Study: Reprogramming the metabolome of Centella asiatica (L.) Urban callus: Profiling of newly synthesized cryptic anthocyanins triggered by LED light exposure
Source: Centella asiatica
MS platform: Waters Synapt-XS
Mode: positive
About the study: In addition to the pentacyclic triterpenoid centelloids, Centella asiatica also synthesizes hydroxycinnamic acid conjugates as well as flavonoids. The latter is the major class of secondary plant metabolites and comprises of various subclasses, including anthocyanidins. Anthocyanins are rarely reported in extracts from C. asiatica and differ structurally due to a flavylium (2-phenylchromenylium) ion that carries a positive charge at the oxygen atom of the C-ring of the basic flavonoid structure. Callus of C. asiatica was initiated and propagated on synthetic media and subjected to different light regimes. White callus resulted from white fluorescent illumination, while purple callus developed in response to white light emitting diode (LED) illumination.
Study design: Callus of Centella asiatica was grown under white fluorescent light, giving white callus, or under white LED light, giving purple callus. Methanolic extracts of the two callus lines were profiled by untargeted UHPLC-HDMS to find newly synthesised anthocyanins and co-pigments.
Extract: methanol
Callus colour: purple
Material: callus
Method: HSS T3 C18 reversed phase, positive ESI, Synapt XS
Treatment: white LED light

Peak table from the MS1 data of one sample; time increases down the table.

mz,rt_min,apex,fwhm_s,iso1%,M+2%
158.015,2.24,2.5e2,1,-,-
188.074,2.25,2.0e2,3,-,-
279.181,2.26,1.9e2,1,-,-
365.141,2.27,1.8e2,2,-,-
224.146,2.27,2.5e2,8,-,-
233.136,2.28,2.2e2,3,-,-
183.001,2.28,2.2e2,13,-,-
165.069,2.29,2.2e2,4,-,-
332.166,2.30,2.1e2,3,-,-
158.017,2.32,2.4e2,8,-,-
165.069,2.32,2.2e2,4,-,-
162.070,2.35,2.3e2,2,-,-
224.149,2.36,2.4e2,5,-,-
280.123,2.36,2.3e2,2,-,-
183.003,2.36,2.1e2,6,-,-
229.173,2.36,1.9e2,3,-,-
185.002,2.37,2.6e2,6,-,-
171.164,2.38,2.4e2,16,-,-
162.074,2.38,2.0e2,1,-,-
332.164,2.40,1.9e2,6,-,-
158.977,2.41,2.7e2,2,-,-
224.147,2.42,2.0e2,3,-,-
474.262,2.43,2.5e2,3,-,-
259.114,2.45,3.9e2,3,-,-
207.065,2.45,2.2e2,3,-,-
280.120,2.46,3.1e2,5,-,-
474.252,2.46,2.9e2,4,-,-
280.079,2.46,2.6e2,2,-,-
390.223,2.47,2.6e2,3,-,-
229.172,2.47,2.1e2,2,-,-
259.117,2.48,4.4e2,5,-,-
474.262,2.48,2.8e2,5,24,-
265.115,2.48,2.0e2,2,-,-
315.156,2.48,5.4e2,6,21,-
281.090,2.48,2.1e2,5,-,-
390.219,2.49,2.4e2,6,-,-
237.105,2.49,2.2e2,1,-,-
271.086,2.49,2.0e2,2,-,-
280.084,2.49,4.2e2,6,-,-
259.114,2.50,3.1e2,2,-,-
205.120,2.51,2.4e2,6,-,-
332.163,2.53,2.8e2,2,-,-
271.090,2.53,2.1e2,4,-,-
207.061,2.53,2.9e2,5,-,-
474.251,2.53,2.2e2,1,-,-
281.091,2.55,1.8e2,1,-,-
208.082,2.56,5.1e2,9,-,-
207.062,2.57,2.9e2,4,-,-
259.116,2.57,3.5e2,3,-,-
158.973,2.58,2.0e2,3,-,-
171.164,2.59,2.4e2,5,-,-
237.108,2.59,2.8e2,10,-,-
229.175,2.62,2.4e2,9,-,-
279.182,2.62,1.8e2,8,-,-
474.257,2.64,1.8e2,2,-,-
158.976,2.65,2.2e2,6,-,-
171.165,2.65,1.8e2,6,-,-
362.225,2.66,2.2e2,5,-,-
208.085,2.66,2.4e2,3,-,-
474.260,2.67,2.1e2,2,-,-
365.135,2.68,2.0e2,3,-,-
332.156,2.70,2.4e2,2,-,-
362.222,2.70,2.2e2,4,-,-
418.287,2.70,1.9e2,1,-,-
390.221,2.71,2.4e2,2,-,-
308.046,2.71,1.8e2,3,-,-
224.149,2.72,2.1e2,4,-,-
474.253,2.72,2.8e2,4,-,-
280.118,2.72,2.0e2,1,-,-
474.265,2.73,2.4e2,3,-,-
309.058,2.73,2.4e2,2,-,-
365.139,2.73,2.3e2,2,-,-
209.121,2.73,1.8e2,1,-,-
132.113,2.74,4.2e2,6,-,-
390.216,2.74,2.3e2,3,-,-
325.142,2.74,2.3e2,2,-,-
266.039,2.75,2.0e2,4,-,-
280.124,2.75,2.0e2,2,-,-
471.149,2.75,2.2e2,4,-,-
332.152,2.76,4.1e2,3,-,-
232.105,2.77,2.8e2,3,-,-
436.205,2.77,3.2e2,2,42,-
440.231,2.77,2.0e2,2,-,-
471.154,2.77,2.0e2,2,-,-
332.148,2.78,4.6e2,1,41,-
309.052,2.78,2.5e2,6,-,-
395.148,2.78,2.4e2,4,-,-
182.099,2.78,1.9e2,6,-,-
259.113,2.79,5.0e2,3,-,-
341.134,2.79,2.0e2,4,-,-
445.196,2.79,2.0e2,1,-,-
440.216,2.79,2.0e2,2,-,-
308.046,2.80,2.2e2,5,-,-
444.198,2.80,2.1e2,5,-,-
395.144,2.80,2.9e2,2,-,-
461.158,2.81,2.9e2,5,-,-
229.173,2.81,2.3e2,9,-,-
280.120,2.82,2.3e2,3,-,-
436.211,2.82,3.2e2,6,-,-
308.046,2.82,2.2e2,5,-,-
